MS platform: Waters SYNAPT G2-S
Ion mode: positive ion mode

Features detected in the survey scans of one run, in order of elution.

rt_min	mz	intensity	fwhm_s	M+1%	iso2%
9.02	579.339	9.2e2	6	-	-
9.02	601.912	8.4e2	8	62	-
9.02	557.330	6.2e2	10	-	-
9.02	734.501	5.1e2	7	-	-
9.02	665.436	4.5e2	5	-	-
9.02	722.965	3.7e2	9	-	-
9.04	568.877	2.6e3	8	62	-
9.04	566.400	2.1e3	8	69	-
9.04	516.306	1.4e3	3	-	-
9.04	571.354	1.3e3	10	64	-
9.04	513.859	1.3e3	7	49	-
9.04	656.933	8.8e2	6	-	-
9.04	554.852	6.4e2	10	100	-
9.04	714.970	4.3e2	5	-	-
9.04	692.954	4.3e2	6	-	-
9.04	645.378	3.7e2	12	102	-
9.04	660.447	3.2e2	6	-	-
9.06	544.386	2.1e3	9	76	-
9.06	524.851	2.0e3	10	65	-
9.06	502.838	1.9e3	7	-	-
9.06	588.914	1.3e3	9	-	-
9.06	549.341	1.3e3	5	53	-
9.06	527.329	1.2e3	10	61	-
9.06	576.863	1.0e3	4	49	-
9.06	538.347	8.3e2	6	39	-
9.06	513.303	8.2e2	7	-	-
9.06	516.338	6.8e2	10	-	-
9.06	524.319	6.7e2	5	-	-
9.06	535.313	5.5e2	10	-	-
9.06	593.374	4.5e2	10	-	-
9.06	560.361	4.0e2	11	-	-
9.06	737.489	3.0e2	6	-	-
9.06	582.369	2.7e2	6	-	-
9.06	639.415	2.2e2	6	-	-
9.07	522.373	1.8e3	8	41	-
9.07	480.824	1.1e3	9	82	-
9.07	491.847	9.9e2	9	74	-
9.07	505.315	9.9e2	10	68	-
9.07	535.872	9.5e2	7	84	-
9.07	532.839	7.7e2	7	-	-
9.07	576.869	5.0e2	10	-	-
9.07	378.141	4.6e2	8	-	-
9.07	478.345	4.5e2	11	85	-
9.07	483.803	4.3e2	12	-	-
9.07	568.851	2.4e2	7	-	-
9.09	385.273	1.8e3	3	-	-
9.09	500.360	1.2e3	9	52	-
9.09	938.659	9.2e2	8	-	-
9.09	522.870	8.7e2	7	-	-
9.09	472.311	6.8e2	8	-	-
9.09	510.823	5.7e2	5	44	-
9.09	502.309	5.2e2	11	49	-
9.09	772.025	5.2e2	7	-	-
9.09	413.136	5.1e2	24	-	-
9.09	982.686	5.0e2	9	-	-
9.09	458.812	4.3e2	9	-	-
9.09	189.149	4.1e2	6	-	-
9.09	670.945	3.7e2	7	-	-
9.09	612.375	3.6e2	9	-	-
9.09	619.406	2.4e2	10	-	-
9.11	729.976	1.4e3	8	64	-
9.11	469.834	7.8e2	9	91	-
9.11	899.590	6.4e2	9	-	-
9.11	751.989	5.5e2	9	117	-
9.11	491.288	5.1e2	8	-	-
9.11	943.617	4.3e2	9	-	-
9.11	536.690	3.6e2	4	-	-
9.11	1026.706	2.9e2	9	-	-
9.11	137.988	2.6e2	18	-	-
9.13	707.962	2.3e3	8	53	-
9.13	503.338	1.2e3	12	30	-
9.13	749.507	1.0e3	8	78	-
9.13	894.636	8.9e2	8	65	-
9.13	525.357	7.9e2	8	-	-
9.13	461.290	7.3e2	8	38	-
9.13	666.448	6.4e2	8	-	-
9.13	718.980	5.2e2	7	98	-
9.13	651.402	5.2e2	10	-	-
9.13	648.931	4.7e2	5	-	-
9.13	458.281	4.7e2	7	-	-
9.13	740.994	4.3e2	6	62	-
9.13	727.441	3.6e2	11	-	-
9.13	580.714	2.7e2	10	-	-
9.14	705.484	2.4e3	8	84	-
9.14	850.607	1.1e3	9	43	-
9.14	696.971	1.1e3	8	59	-
9.14	447.822	7.2e2	8	53	-
9.14	737.962	6.6e2	8	72	-
9.14	588.404	5.6e2	10	-	-
9.14	718.428	5.3e2	6	-	-
9.14	851.604	5.2e2	6	-	-
9.14	773.996	4.3e2	9	-	-
9.14	710.469	4.1e2	8	-	-
9.14	194.119	3.6e2	17	-	-
9.14	740.443	3.2e2	5	-	-
9.14	339.159	3.0e2	9	-	-
9.14	717.450	2.8e2	9	-	-
9.17	683.473	3.0e3	10	94	-
9.17	685.949	2.8e3	6	91	-
9.17	630.933	2.1e3	8	52	-
